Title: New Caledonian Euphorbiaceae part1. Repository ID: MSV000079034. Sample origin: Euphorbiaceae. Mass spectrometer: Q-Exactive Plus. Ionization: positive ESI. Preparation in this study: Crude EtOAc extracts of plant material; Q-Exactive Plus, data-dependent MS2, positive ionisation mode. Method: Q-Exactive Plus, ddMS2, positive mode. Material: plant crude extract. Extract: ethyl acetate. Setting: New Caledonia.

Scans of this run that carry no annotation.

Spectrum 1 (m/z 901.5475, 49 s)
mass=69.0704;height=4
mass=473.1914;height=4
mass=499.2124;height=24
mass=500.2116;height=4
mass=517.2231;height=22
mass=518.2283;height=6
mass=527.2080;height=6
mass=529.2231;height=24
mass=530.2271;height=6
mass=535.2343;height=6
mass=545.2181;height=100
mass=546.2213;height=22
mass=555.2023;height=8
mass=563.2274;height=4
mass=573.2126;height=27
mass=574.2166;height=7
mass=605.2385;height=12

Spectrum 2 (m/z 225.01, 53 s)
mass=55.9351;height=10
mass=61.0113;height=21
mass=62.0191;height=100
mass=63.0225;height=5
mass=64.0149;height=10
mass=71.9299;height=16
mass=72.9377;height=9
mass=90.9481;height=11
mass=105.9173;height=6
mass=118.9248;height=7
mass=134.9563;height=6
mass=137.0117;height=21
mass=146.9960;height=10
mass=150.9509;height=8
mass=151.9593;height=6
mass=155.0222;height=9
mass=165.0066;height=78
mass=166.0074;height=10
mass=178.9450;height=5
mass=179.9545;height=6
mass=183.0171;height=11
mass=196.9567;height=5

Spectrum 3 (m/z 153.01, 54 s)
mass=61.0105;height=25
mass=63.0063;height=24
mass=70.9416;height=8
mass=71.9291;height=15
mass=72.9369;height=18
mass=79.0217;height=56
mass=90.9481;height=10
mass=101.0137;height=33
mass=109.0111;height=55
mass=111.9686;height=18
mass=114.0030;height=8
mass=118.0163;height=12
mass=122.9421;height=22
mass=123.0084;height=100
mass=129.9789;height=7
mass=130.9665;height=17
mass=132.0135;height=8
mass=134.9560;height=9
mass=137.9288;height=12
mass=141.0160;height=16
mass=148.9770;height=23
mass=150.9510;height=14

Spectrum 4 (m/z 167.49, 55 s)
mass=61.0113;height=24
mass=62.0191;height=7
mass=62.9906;height=17
mass=71.9299;height=11
mass=72.9376;height=10
mass=78.0139;height=33
mass=79.0217;height=54
mass=89.9401;height=5
mass=90.9481;height=16
mass=114.9864;height=8
mass=115.9842;height=6
mass=116.9094;height=17
mass=123.9915;height=7
mass=124.9899;height=6
mass=134.9198;height=100
mass=134.9560;height=10
mass=141.0161;height=6
mass=143.9670;height=6
mass=150.9511;height=17
mass=152.9303;height=36
mass=152.9660;height=5
mass=157.0108;height=36

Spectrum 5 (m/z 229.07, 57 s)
mass=61.0113;height=70
mass=69.0338;height=5
mass=109.0281;height=4
mass=120.9408;height=5
mass=127.0388;height=11
mass=150.9509;height=100
mass=158.0633;height=4
mass=168.9615;height=34
mass=216.9283;height=5
mass=229.0683;height=23

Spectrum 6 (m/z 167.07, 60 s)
mass=61.0113;height=20
mass=62.0191;height=7
mass=62.9905;height=12
mass=71.9299;height=9
mass=72.9375;height=7
mass=78.0139;height=24
mass=79.0217;height=46
mass=90.9480;height=14
mass=114.9863;height=8
mass=116.9093;height=12
mass=123.0441;height=8
mass=123.9916;height=5
mass=134.9197;height=76
mass=134.9561;height=9
mass=139.0000;height=7
mass=141.0158;height=6
mass=142.9667;height=16
mass=143.9666;height=7
mass=150.9508;height=12
mass=152.9302;height=26
mass=157.0108;height=45
mass=167.0701;height=100

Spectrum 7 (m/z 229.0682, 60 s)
mass=61.0113;height=90
mass=64.0688;height=58
mass=79.0214;height=5
mass=88.0757;height=6
mass=144.9474;height=6
mass=150.9510;height=100
mass=167.0044;height=5
mass=168.9612;height=39
mass=180.9428;height=5
mass=198.9521;height=6
mass=216.9277;height=7
mass=229.0681;height=8

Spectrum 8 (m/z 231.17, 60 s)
mass=55.0549;height=5
mass=85.9801;height=18
mass=101.0599;height=4
mass=114.0915;height=100
mass=115.0949;height=5
mass=131.1179;height=19
mass=213.1596;height=12
mass=214.1441;height=6

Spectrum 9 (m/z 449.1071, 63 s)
mass=85.0289;height=9
mass=123.0442;height=100
mass=139.0389;height=14
mass=165.0182;height=32
mass=173.0233;height=15
mass=177.0182;height=30
mass=183.0288;height=16
mass=191.0338;height=11
mass=205.0493;height=9
mass=215.0337;height=12
mass=219.0286;height=34
mass=231.0286;height=31
mass=233.0443;height=9
mass=249.0392;height=16
mass=255.0652;height=15
mass=261.0392;height=14
mass=271.0600;height=10
mass=283.0599;height=21
mass=297.0757;height=26
mass=299.0545;height=13
mass=317.0650;height=10
mass=325.0704;height=41

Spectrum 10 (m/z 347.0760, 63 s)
mass=85.0288;height=7
mass=123.0441;height=100
mass=124.0475;height=4
mass=135.0440;height=8
mass=151.0388;height=8
mass=163.0388;height=5
mass=173.0231;height=17
mass=177.0181;height=4
mass=191.0337;height=26
mass=195.0287;height=86
mass=196.0320;height=5
mass=255.0649;height=32
mass=273.0753;height=42
mass=274.0788;height=4
mass=283.0597;height=19
mass=301.0702;height=27
mass=329.0651;height=12

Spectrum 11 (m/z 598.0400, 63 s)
mass=150.9509;height=40
mass=191.9538;height=41
mass=254.9773;height=71
mass=266.9580;height=73
mass=304.0027;height=31
mass=316.0025;height=100
mass=319.9978;height=34
mass=325.9530;height=49
mass=325.9873;height=74
mass=326.9615;height=99
mass=326.9955;height=31
mass=334.0142;height=34
mass=342.9888;height=48
mass=354.9903;height=47
mass=364.9736;height=43
mass=370.9844;height=61
mass=371.9927;height=44
mass=373.0002;height=33
mass=382.9847;height=93
mass=383.9912;height=38
mass=399.9872;height=72
mass=400.9958;height=89

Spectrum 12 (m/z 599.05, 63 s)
mass=63.9108;height=44
mass=254.9788;height=18
mass=266.9585;height=53
mass=314.9947;height=22
mass=316.0011;height=31
mass=325.9868;height=23
mass=326.9590;height=34
mass=326.9947;height=34
mass=342.9898;height=39
mass=354.9898;height=51
mass=364.9739;height=38
mass=370.9849;height=43
mass=371.9918;height=21
mass=373.0009;height=35
mass=382.9846;height=100
mass=383.9903;height=25
mass=388.9934;height=19
mass=399.9861;height=18
mass=400.9950;height=96
mass=419.0048;height=22
mass=437.0164;height=23
mass=479.0080;height=20
